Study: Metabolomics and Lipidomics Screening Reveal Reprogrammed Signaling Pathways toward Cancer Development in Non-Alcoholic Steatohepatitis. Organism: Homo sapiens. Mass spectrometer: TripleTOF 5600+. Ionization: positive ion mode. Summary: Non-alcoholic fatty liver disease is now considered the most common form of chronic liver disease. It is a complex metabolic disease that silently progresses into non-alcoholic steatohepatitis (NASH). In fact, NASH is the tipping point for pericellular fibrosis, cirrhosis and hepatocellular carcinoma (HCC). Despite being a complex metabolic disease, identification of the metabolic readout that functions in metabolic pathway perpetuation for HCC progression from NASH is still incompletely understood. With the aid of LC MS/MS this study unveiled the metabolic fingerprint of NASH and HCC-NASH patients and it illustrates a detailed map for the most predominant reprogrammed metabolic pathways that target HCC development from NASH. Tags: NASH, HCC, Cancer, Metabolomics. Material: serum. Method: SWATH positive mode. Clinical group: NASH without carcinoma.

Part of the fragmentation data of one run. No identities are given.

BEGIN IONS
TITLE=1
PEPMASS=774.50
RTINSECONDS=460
758.226 100
759.211 93
768.380 87
761.218 87
756.379 86
112.895 80
764.353 77
757.403 67
761.310 60
772.601 60
763.202 60
757.983 59
717.295 58
771.333 54
289.927 53
759.371 53
770.291 53
770.388 53
764.855 53
752.414 53
760.194 50
429.079 50
756.848 50
762.356 46
757.283 46
753.828 46
751.930 46
762.035 43
END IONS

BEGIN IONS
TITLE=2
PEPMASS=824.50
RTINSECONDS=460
816.409 100
815.734 78
808.883 62
814.914 58
802.626 54
814.400 51
822.382 46
819.368 46
815.435 40
793.864 39
821.382 34
815.173 34
112.893 29
820.350 29
816.771 29
804.374 28
812.345 28
810.595 28
807.637 26
END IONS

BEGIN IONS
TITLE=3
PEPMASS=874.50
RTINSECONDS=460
859.407 100
865.084 97
860.432 79
862.928 68
868.740 65
859.747 64
856.900 64
854.363 64
868.441 61
852.760 60
865.724 57
868.927 57
864.470 57
852.595 57
865.456 54
857.463 50
860.365 50
859.243 50
857.525 50
858.137 50
112.894 49
869.141 47
869.049 43
867.412 43
866.785 43
END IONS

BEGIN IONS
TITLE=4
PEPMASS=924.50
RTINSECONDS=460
906.224 100
910.764 78
909.451 61
917.458 51
911.409 50
916.876 50
922.459 45
922.043 45
915.468 45
911.961 44
916.997 39
918.850 39
903.774 39
906.013 36
919.162 34
912.102 34
912.863 33
921.497 28
919.432 28
914.651 28
912.431 28
913.157 28
908.485 28
905.831 28
900.594 28
END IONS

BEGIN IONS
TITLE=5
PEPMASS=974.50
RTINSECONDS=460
957.007 100
969.454 86
967.973 86
964.451 86
288.204 73
965.062 72
951.497 71
959.133 68
961.461 64
972.436 58
970.633 58
964.974 57
963.729 57
953.422 57
956.304 54
959.470 50
955.016 50
952.979 50
951.819 50
517.269 47
964.840 47
954.497 47
END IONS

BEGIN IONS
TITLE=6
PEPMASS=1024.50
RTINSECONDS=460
1005.985 100
1005.491 91
1006.491 56
1004.457 49
1003.958 46
1006.993 34
1004.958 31
1016.474 26
1015.445 22
1007.471 19
1022.945 17
1014.959 16
1015.953 13
1002.452 12
1018.957 12
1017.488 10
1016.991 10
1007.983 10
1022.505 9
1013.903 9
1018.431 7
1002.938 7
1020.233 6
1001.454 6
1008.477 5
1017.919 5
1011.377 5
1019.431 4
END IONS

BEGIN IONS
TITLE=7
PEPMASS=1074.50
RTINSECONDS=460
1065.973 100
1066.482 65
1066.991 58
1065.438 57
1057.435 56
1053.415 53
1058.959 50
1056.417 38
1054.435 38
1054.916 37
1069.947 36
1063.909 35
1057.948 34
1049.408 32
1064.503 29
1050.512 29
1070.485 28
1068.927 27
1070.995 27
1056.133 26
1069.039 24
1067.524 24
1066.300 24
1072.389 24
1048.423 24
1068.484 21
1071.878 20
1059.550 20
END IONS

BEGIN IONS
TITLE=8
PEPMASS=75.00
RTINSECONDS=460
59.050 100
69.045 21
61.036 16
60.046 15
53.000 13
55.054 7
71.064 6
72.079 5
70.061 5
60.079 4
68.051 4
END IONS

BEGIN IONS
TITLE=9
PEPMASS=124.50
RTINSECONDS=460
118.084 100
58.064 95
59.071 29
65.038 15
70.063 14
73.064 13
77.037 11
59.048 9
121.029 8
86.096 7
79.052 7
119.088 6
84.045 6
104.107 6
60.079 6
116.057 6
72.080 6
91.054 6
120.078 6
107.068 6
60.044 6
114.092 4
51.024 4
92.052 4
80.049 4
66.043 4
84.080 4
108.079 4
END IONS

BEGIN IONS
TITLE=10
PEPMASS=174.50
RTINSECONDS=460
149.024 100
162.114 100
105.032 77
130.086 73
163.038 66
135.045 63
70.065 49
77.038 44
143.118 42
73.064 37
107.048 36
135.097 35
163.118 34
145.049 34
84.084 33
157.094 32
133.063 31
164.042 28
93.065 28
118.087 27
133.030 27
160.087 27
59.049 27
158.098 26
152.066 25
112.898 25
85.028 25
115.054 25
END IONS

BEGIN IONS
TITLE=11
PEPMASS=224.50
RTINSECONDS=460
149.024 100
205.159 74
203.055 55
159.068 51
165.056 39
220.182 39
219.175 30
134.060 30
93.071 29
128.062 27
130.073 26
222.115 24
91.056 24
188.071 22
161.096 22
117.068 22
217.106 22
177.126 21
173.086 19
143.083 19
119.052 18
121.028 18
146.063 16
160.074 16
129.068 15
79.055 15
121.066 15
217.185 15
END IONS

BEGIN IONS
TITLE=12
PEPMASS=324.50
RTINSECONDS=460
305.146 100
303.133 88
301.134 48
319.107 47
317.117 45
321.125 41
306.134 38
311.180 37
312.159 35
281.015 33
311.124 30
302.141 30
197.925 29
133.087 24
112.894 24
319.157 23
219.029 21
317.149 20
307.242 20
59.060 19
318.140 18
257.975 17
199.171 17
321.894 17
267.169 16
253.117 16
149.093 16
322.137 15
END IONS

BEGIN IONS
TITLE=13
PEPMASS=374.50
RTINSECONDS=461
355.070 100
371.105 58
149.020 56
203.051 50
365.153 43
341.207 38
371.224 33
267.001 32
356.069 32
199.921 31
129.053 29
365.104 29
371.304 28
341.092 27
367.158 26
351.922 26
112.893 25
351.135 25
363.150 24
349.927 24
177.114 22
353.192 21
133.085 21
364.152 20
279.160 20
96.949 19
221.135 19
73.044 18
END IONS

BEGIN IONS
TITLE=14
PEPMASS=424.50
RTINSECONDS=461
255.064 100
415.249 46
256.065 21
416.252 14
409.184 12
133.083 9
89.058 6
410.121 6
221.082 5
385.150 5
411.180 4
257.064 4
295.098 4
177.111 4
207.030 4
207.135 4
END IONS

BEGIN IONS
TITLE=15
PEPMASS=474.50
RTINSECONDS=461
453.212 100
445.122 31
341.018 25
454.212 24
455.216 22
467.195 20
285.076 15
469.055 14
460.239 13
429.087 12
281.055 12
465.193 11
430.084 10
147.067 10
451.221 10
453.083 9
369.118 9
221.086 9
443.209 8
446.117 8
343.017 8
462.156 8
431.093 8
295.101 8
463.134 7
459.172 7
342.023 6
447.111 6
END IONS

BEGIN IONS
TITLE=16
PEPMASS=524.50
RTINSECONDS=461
281.051 100
516.302 54
519.137 50
506.314 41
513.242 36
503.107 35
504.117 31
489.292 30
282.053 27
511.269 25
415.028 22
521.147 20
283.050 19
505.115 18
147.066 16
133.084 16
223.066 15
520.154 15
507.310 15
221.086 14
288.195 14
299.065 14
521.236 12
341.012 10
491.042 10
509.142 10
512.203 10
508.322 9
END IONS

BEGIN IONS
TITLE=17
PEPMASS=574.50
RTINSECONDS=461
571.263 100
517.267 33
364.148 31
288.202 28
217.080 25
555.297 18
477.224 13
534.315 12
489.260 12
189.081 11
550.344 11
572.267 11
233.166 10
460.250 10
518.265 10
489.757 8
551.347 8
120.079 7
221.082 7
365.150 7
261.164 7
553.233 6
112.894 6
501.216 6
558.325 5
553.771 5
177.114 5
551.216 4
END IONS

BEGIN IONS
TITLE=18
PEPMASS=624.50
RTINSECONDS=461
610.179 100
355.065 72
608.282 64
611.183 46
613.179 40
616.265 39
612.181 36
356.063 34
608.785 28
288.197 27
609.290 24
616.770 21
221.080 20
281.048 20
271.062 18
357.073 15
266.996 13
601.275 12
619.267 12
447.085 12
610.318 9
112.895 8
369.128 8
603.269 8
400.992 7
356.166 7
370.124 7
415.030 7
END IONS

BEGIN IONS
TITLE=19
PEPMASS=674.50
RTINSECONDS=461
517.270 100
588.305 81
288.203 78
657.321 73
670.658 67
656.988 58
670.998 45
664.649 41
657.657 40
671.328 40
669.643 36
669.976 33
664.320 32
670.312 27
518.276 24
657.895 24
589.309 23
664.989 22
668.871 21
671.658 20
460.250 19
120.081 19
657.991 17
457.243 17
END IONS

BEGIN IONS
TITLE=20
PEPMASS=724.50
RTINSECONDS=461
703.305 100
705.640 79
705.315 68
711.317 66
704.294 66
717.354 61
703.975 58
719.361 48
718.333 47
709.609 47
702.281 39
703.640 37
711.356 37
517.287 36
289.922 34
597.295 34
717.303 26
710.994 26
707.117 26
707.372 26
704.625 26
663.309 25
705.971 24
717.960 21
712.959 21
708.642 21
702.341 21
699.992 21
END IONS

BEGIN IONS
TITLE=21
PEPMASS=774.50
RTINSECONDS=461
758.222 100
760.208 58
767.651 46
759.210 42
751.287 37
757.380 34
761.218 31
758.870 29
751.994 28
752.716 27
755.406 22
769.688 20
765.356 20
753.380 20
764.271 17
756.564 17
751.217 17
441.189 15
762.200 15
754.849 15
759.265 15
754.365 15
219.023 14
289.925 14
758.723 12
762.866 12
761.981 12
757.835 12
END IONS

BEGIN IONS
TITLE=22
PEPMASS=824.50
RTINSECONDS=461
815.733 100
814.909 88
815.398 83
817.346 71
814.384 71
807.395 61
802.795 58
811.886 53
805.701 52
810.612 50
809.655 47
289.931 42
822.350 41
821.468 41
803.014 41
809.763 41
810.418 41
807.025 41
805.209 35
802.606 35
806.731 35
799.816 35
812.945 35
803.608 35
END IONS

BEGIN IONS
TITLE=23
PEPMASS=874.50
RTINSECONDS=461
863.419 100
871.420 93
854.467 89
853.428 71
112.895 63
861.936 61
868.120 57
858.361 57
866.868 54
855.429 53
746.379 50
858.449 50
289.921 48
114.893 44
867.929 43
868.324 43
865.193 43
862.443 43
862.744 39
612.490 36
872.724 36
865.450 36
869.373 36
869.893 36
866.427 36
864.416 36
852.863 35
858.164 32
END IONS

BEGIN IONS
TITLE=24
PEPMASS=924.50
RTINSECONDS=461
912.449 100
906.826 91
908.519 91
911.476 77
904.399 74
913.740 71
901.439 68
918.233 63
919.893 60
915.511 57
918.482 57
908.308 54
800.355 53
919.141 52
921.107 51
914.519 51
908.153 51
920.033 46
906.282 46
913.468 46
910.231 45
918.961 43
920.280 40
907.677 40
904.642 40
900.458 40
900.958 40
914.155 37
END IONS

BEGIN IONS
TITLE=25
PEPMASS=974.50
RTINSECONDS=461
959.446 100
965.760 90
959.824 90
966.167 77
972.487 75
956.440 74
967.010 71
964.799 64
954.662 64
972.981 62
961.441 61
971.425 59
957.927 58
957.833 58
972.344 52
970.536 52
END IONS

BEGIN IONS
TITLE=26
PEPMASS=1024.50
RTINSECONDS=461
1005.991 100
1005.484 97
1006.483 68
1003.951 43
1004.455 39
1006.989 38
1004.950 32
1015.455 22
1014.949 18
1022.924 17
1016.482 16
1007.470 14
1016.991 13
1017.478 12
1007.976 12
1002.918 10
1010.097 9
1015.945 9
1014.523 8
1017.916 8
1003.446 7
1008.507 7
1002.705 7
END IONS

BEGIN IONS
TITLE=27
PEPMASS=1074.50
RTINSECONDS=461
1057.443 100
1066.501 95
1067.926 81
1065.425 79
1062.913 79
1053.918 73
1067.029 69
1057.946 69
1066.012 68
1054.421 67
1064.397 60
1069.444 56
1052.728 50
1071.901 50
1071.530 46
1065.933 46
1058.947 44
1055.447 44
1061.470 42
1066.163 41
1060.396 41
1056.423 39
1067.554 39
1053.390 38
1067.403 37
1068.011 37
1070.388 37
1062.465 36
END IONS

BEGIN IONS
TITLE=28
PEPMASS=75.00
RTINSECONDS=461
59.051 100
69.043 24
61.032 14
53.003 13
60.049 13
73.068 6
72.081 6
55.055 6
56.051 5
53.038 4
60.081 3
END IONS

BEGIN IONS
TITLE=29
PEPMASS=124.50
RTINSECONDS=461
118.088 100
58.066 69
59.073 26
59.051 16
73.066 13
119.091 12
65.040 11
121.031 10
72.082 9
70.066 9
117.071 7
91.052 6
106.067 6
122.093 5
107.065 5
77.039 5
104.110 5
114.093 5
93.061 5
121.091 4
81.073 4
61.042 4
84.047 4
105.035 3
79.056 3
120.083 3
116.057 3
56.053 3
END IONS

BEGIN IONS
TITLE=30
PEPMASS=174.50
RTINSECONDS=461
105.034 100
162.114 79
149.025 77
84.081 64
135.045 59
118.088 45
171.107 41
70.065 39
163.040 36
163.122 35
77.038 35
143.120 34
157.097 31
93.066 29
161.108 27
133.068 27
116.068 26
134.063 25
105.071 25
130.090 25
91.054 25
73.066 25
84.960 25
150.056 23
127.042 22
107.049 22
135.107 21
81.069 20
END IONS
